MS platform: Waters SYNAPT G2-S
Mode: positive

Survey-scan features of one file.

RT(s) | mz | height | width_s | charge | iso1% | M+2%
994 | 307.860 | 3.8e3 | 70 | 1 | 26 | -
994 | 392.815 | 1.6e3 | 76 | 1 | 26 | -
994 | 330.847 | 1.1e3 | 25 | - | - | -
994 | 399.797 | 1.0e3 | 36 | - | - | -
994 | 419.777 | 1.0e3 | 76 | - | - | -
994 | 353.832 | 9.7e2 | 63 | - | - | -
994 | 552.746 | 7.2e2 | 63 | - | - | -
994 | 395.795 | 6.9e2 | 53 | - | - | -
994 | 313.883 | 6.4e2 | 112 | - | - | -
994 | 296.837 | 5.5e2 | 40 | - | - | -
994 | 474.769 | 4.5e2 | 48 | - | - | -
994 | 445.797 | 3.6e2 | 17 | - | - | -
999 | 301.077 | 1.4e3 | 20 | - | - | -
999 | 411.756 | 8.0e2 | 32 | - | - | -
999 | 434.745 | 7.3e2 | 32 | - | - | -
999 | 367.839 | 6.3e2 | 60 | - | - | -
999 | 269.873 | 5.6e2 | 37 | - | - | -
999 | 389.809 | 5.5e2 | 76 | - | - | -
999 | 507.747 | 5.2e2 | 25 | - | - | -
1003 | 696.235 | 2.3e3 | 96 | 1 | 37 | -
1003 | 301.846 | 1.3e3 | 56 | - | - | -
1003 | 396.789 | 1.1e3 | 43 | - | - | -
1003 | 348.886 | 9.1e2 | 48 | - | - | -
1003 | 401.803 | 7.7e2 | 73 | - | - | -
1003 | 412.796 | 7.0e2 | 68 | - | - | -
1003 | 479.747 | 5.9e2 | 43 | - | - | -
1003 | 613.152 | 5.9e2 | 68 | - | - | -
1003 | 385.833 | 5.4e2 | 77 | - | - | -
1003 | 492.779 | 5.1e2 | 91 | - | - | -
1003 | 441.759 | 5.1e2 | 25 | - | - | -
1003 | 462.775 | 4.8e2 | 69 | - | - | -
1003 | 356.801 | 4.5e2 | 64 | - | - | -
1003 | 393.814 | 4.3e2 | 23 | - | - | -
1003 | 460.805 | 3.6e2 | 84 | - | - | -
1003 | 519.732 | 3.2e2 | 36 | - | - | -
1003 | 429.800 | 3.0e2 | 51 | - | - | -
1007 | 367.829 | 1.6e3 | 52 | 1 | 28 | -
1007 | 407.824 | 9.7e2 | 41 | - | - | -
1007 | 324.832 | 9.2e2 | 40 | - | - | -
1007 | 418.775 | 8.0e2 | 56 | - | - | -
1007 | 367.799 | 7.0e2 | 32 | - | - | -
1007 | 442.762 | 6.6e2 | 23 | - | - | -
1007 | 464.747 | 5.6e2 | 53 | - | - | -
1007 | 417.776 | 5.3e2 | 88 | - | - | -
1007 | 384.804 | 4.9e2 | 41 | - | - | -
1007 | 323.831 | 4.8e2 | 25 | - | - | -
1007 | 385.812 | 4.5e2 | 25 | - | - | -
1007 | 429.767 | 4.5e2 | 35 | - | - | -
1007 | 477.770 | 4.1e2 | 61 | - | - | -
1007 | 411.792 | 3.8e2 | 53 | - | - | -
1011 | 379.820 | 1.0e3 | 43 | - | - | -
1011 | 361.820 | 7.3e2 | 43 | - | - | -
1011 | 334.817 | 7.0e2 | 28 | - | - | -
1011 | 282.905 | 6.9e2 | 35 | - | - | -
1011 | 421.778 | 6.6e2 | 28 | - | - | -
1011 | 391.815 | 5.1e2 | 32 | - | - | -
1011 | 214.918 | 4.8e2 | 64 | - | - | -
1011 | 367.820 | 4.6e2 | 33 | - | - | -
1011 | 355.807 | 4.0e2 | 48 | - | - | -
1011 | 353.836 | 4.0e2 | 73 | - | - | -
1011 | 386.841 | 4.0e2 | 21 | - | - | -
1011 | 383.814 | 3.8e2 | 45 | - | - | -
1011 | 483.724 | 3.0e2 | 48 | - | - | -
1016 | 309.862 | 9.0e2 | 68 | - | - | -
1019 | 329.844 | 1.2e3 | 93 | - | - | -
1019 | 325.835 | 8.2e2 | 60 | - | - | -
1019 | 292.894 | 7.1e2 | 53 | - | - | -
1019 | 375.848 | 6.9e2 | 61 | - | - | -
1019 | 318.855 | 6.7e2 | 40 | - | - | -
1019 | 554.747 | 5.3e2 | 68 | - | - | -
1019 | 484.762 | 5.2e2 | 64 | - | - | -
1019 | 258.887 | 5.1e2 | 23 | - | - | -
1019 | 391.809 | 4.9e2 | 40 | - | - | -
1019 | 464.780 | 4.7e2 | 112 | - | - | -
1019 | 447.776 | 4.4e2 | 35 | - | - | -
1019 | 257.885 | 4.0e2 | 25 | - | - | -
1019 | 407.794 | 3.8e2 | 40 | - | - | -
1019 | 319.819 | 3.4e2 | 20 | - | - | -
1022 | 576.234 | 1.6e3 | 124 | 1 | 37 | -
1022 | 369.833 | 1.4e3 | 121 | - | - | -
1022 | 554.255 | 1.3e3 | 36 | 1 | 25 | -
1022 | 424.792 | 7.9e2 | 36 | - | - | -
1022 | 348.071 | 7.8e2 | 40 | - | - | -
1022 | 357.847 | 7.2e2 | 52 | - | - | -
1022 | 345.852 | 7.0e2 | 32 | - | - | -
1022 | 412.767 | 6.5e2 | 60 | - | - | -
1022 | 434.779 | 6.4e2 | 76 | - | - | -
1022 | 389.817 | 6.1e2 | 25 | - | - | -
1022 | 470.798 | 6.0e2 | 91 | - | - | -
1022 | 396.798 | 5.7e2 | 56 | - | - | -
1022 | 295.871 | 5.3e2 | 60 | - | - | -
1022 | 486.765 | 5.3e2 | 60 | - | - | -
1022 | 394.784 | 5.0e2 | 36 | - | - | -
1022 | 393.805 | 4.8e2 | 28 | - | - | -
1022 | 377.849 | 4.2e2 | 115 | - | - | -
1022 | 375.853 | 4.1e2 | 40 | - | - | -
1022 | 428.034 | 3.9e2 | 32 | - | - | -
1022 | 411.752 | 3.7e2 | 96 | - | - | -
1022 | 341.839 | 3.7e2 | 48 | - | - | -
1022 | 553.748 | 3.4e2 | 56 | - | - | -
1022 | 370.050 | 3.1e2 | 28 | - | - | -
1022 | 343.835 | 3.0e2 | 32 | - | - | -
1022 | 404.804 | 2.8e2 | 28 | - | - | -
1027 | 409.816 | 6.0e2 | 36 | - | - | -
1027 | 439.794 | 5.7e2 | 76 | - | - | -
1027 | 426.792 | 5.4e2 | 68 | - | - | -
1027 | 429.238 | 5.3e2 | 73 | - | - | -
1027 | 456.761 | 4.7e2 | 53 | - | - | -
1027 | 546.727 | 4.2e2 | 69 | - | - | -
1027 | 363.816 | 3.6e2 | 28 | - | - | -
1027 | 351.839 | 3.3e2 | 20 | - | - | -
1027 | 359.839 | 3.2e2 | 48 | - | - | -
1027 | 405.851 | 3.2e2 | 28 | - | - | -
1027 | 468.767 | 2.5e2 | 23 | - | - | -
1027 | 470.754 | 2.2e2 | 20 | - | - | -
1031 | 379.825 | 9.9e2 | 61 | - | - | -
1031 | 399.803 | 9.1e2 | 45 | - | - | -
1031 | 341.831 | 6.8e2 | 45 | - | - | -
1031 | 431.275 | 6.6e2 | 48 | - | - | -
1031 | 397.832 | 6.1e2 | 53 | - | - | -
1031 | 555.254 | 4.8e2 | 72 | - | - | -
1031 | 363.823 | 4.2e2 | 48 | - | - | -
1031 | 389.782 | 3.7e2 | 36 | - | - | -
1031 | 429.793 | 3.3e2 | 36 | - | - | -
1031 | 425.830 | 3.2e2 | 36 | - | - | -
1035 | 339.837 | 1.3e3 | 31 | - | - | -
1035 | 308.867 | 7.9e2 | 96 | - | - | -
1035 | 385.804 | 6.6e2 | 61 | - | - | -
1035 | 496.335 | 6.2e2 | 81 | - | - | -
1035 | 418.771 | 5.8e2 | 88 | - | - | -
1035 | 360.882 | 5.0e2 | 56 | - | - | -
1035 | 325.831 | 3.8e2 | 35 | - | - | -
1035 | 340.807 | 3.7e2 | 56 | - | - | -
1035 | 629.252 | 3.3e2 | 76 | - | - | -
1035 | 411.763 | 2.9e2 | 28 | - | - | -
1039 | 329.849 | 7.6e2 | 23 | - | - | -
1039 | 347.847 | 6.7e2 | 81 | - | - | -
1039 | 314.876 | 4.1e2 | 79 | - | - | -
1039 | 355.073 | 3.6e2 | 44 | - | - | -
1039 | 365.826 | 3.6e2 | 23 | - | - | -
1039 | 459.765 | 3.5e2 | 43 | - | - | -
1039 | 368.841 | 3.4e2 | 28 | - | - | -
1039 | 433.801 | 3.0e2 | 23 | - | - | -
1039 | 527.153 | 2.9e2 | 20 | - | - | -
1039 | 401.811 | 2.8e2 | 35 | - | - | -
1039 | 336.856 | 2.6e2 | 25 | - | - | -
1044 | 397.827 | 5.1e2 | 43 | - | - | -
1044 | 431.794 | 2.9e2 | 40 | - | - | -
1044 | 460.771 | 2.6e2 | 36 | - | - | -
1047 | 644.224 | 4.3e2 | 41 | - | - | -
1047 | 375.814 | 3.2e2 | 23 | - | - | -
1047 | 698.242 | 2.6e2 | 28 | - | - | -
1047 | 478.262 | 2.5e2 | 64 | - | - | -
1047 | 371.804 | 2.4e2 | 20 | - | - | -
1047 | 316.867 | 2.1e2 | 61 | - | - | -
1047 | 449.778 | 2.1e2 | 20 | - | - | -
1051 | 628.245 | 9.2e2 | 23 | - | - | -
1051 | 712.200 | 6.7e2 | 69 | - | - | -
1051 | 411.757 | 4.7e2 | 40 | - | - | -
1051 | 474.773 | 3.6e2 | 40 | - | - | -
1051 | 408.846 | 3.5e2 | 44 | - | - | -
1051 | 327.841 | 3.4e2 | 25 | - | - | -
1051 | 475.769 | 3.3e2 | 33 | - | - | -
1051 | 408.854 | 3.0e2 | 20 | - | - | -
1051 | 541.714 | 2.8e2 | 15 | - | - | -
1055 | 376.855 | 6.0e2 | 36 | - | - | -
1055 | 318.857 | 5.8e2 | 28 | - | - | -
1055 | 453.779 | 5.1e2 | 59 | - | - | -
1055 | 577.245 | 4.2e2 | 44 | - | - | -
1055 | 418.880 | 3.7e2 | 35 | - | - | -
1055 | 262.925 | 2.6e2 | 28 | - | - | -
1059 | 339.832 | 1.0e3 | 100 | - | - | -
1059 | 481.284 | 6.8e2 | 28 | - | - | -
1059 | 365.109 | 5.5e2 | 23 | - | - | -
1059 | 389.819 | 4.1e2 | 23 | - | - | -
1059 | 447.774 | 3.9e2 | 64 | - | - | -
1059 | 425.806 | 3.2e2 | 28 | - | - | -
1059 | 269.876 | 3.2e2 | 21 | - | - | -
1063 | 311.836 | 5.0e2 | 124 | - | - | -
1063 | 394.788 | 4.6e2 | 143 | - | - | -
1063 | 411.787 | 4.2e2 | 51 | - | - | -
1063 | 331.845 | 4.0e2 | 33 | - | - | -
1063 | 509.742 | 3.9e2 | 48 | - | - | -
1063 | 289.859 | 3.7e2 | 109 | - | - | -
1063 | 364.820 | 3.4e2 | 36 | - | - | -
1063 | 475.804 | 3.3e2 | 28 | - | - | -
1063 | 405.797 | 2.9e2 | 33 | - | - | -
1063 | 537.778 | 2.6e2 | 40 | - | - | -
1067 | 387.809 | 5.0e2 | 76 | - | - | -
1067 | 337.858 | 4.7e2 | 44 | - | - | -
1067 | 357.803 | 4.4e2 | 28 | - | - | -
1067 | 418.781 | 4.2e2 | 33 | - | - | -
1067 | 379.789 | 4.0e2 | 44 | - | - | -
1067 | 429.805 | 3.7e2 | 56 | - | - | -
1067 | 485.764 | 3.1e2 | 36 | - | - | -
1067 | 361.816 | 2.9e2 | 40 | - | - | -
1067 | 422.780 | 2.3e2 | 36 | - | - | -
1072 | 561.271 | 7.6e2 | 76 | - | - | -
1072 | 309.852 | 5.3e2 | 43 | - | - | -
1072 | 295.833 | 4.0e2 | 56 | - | - | -
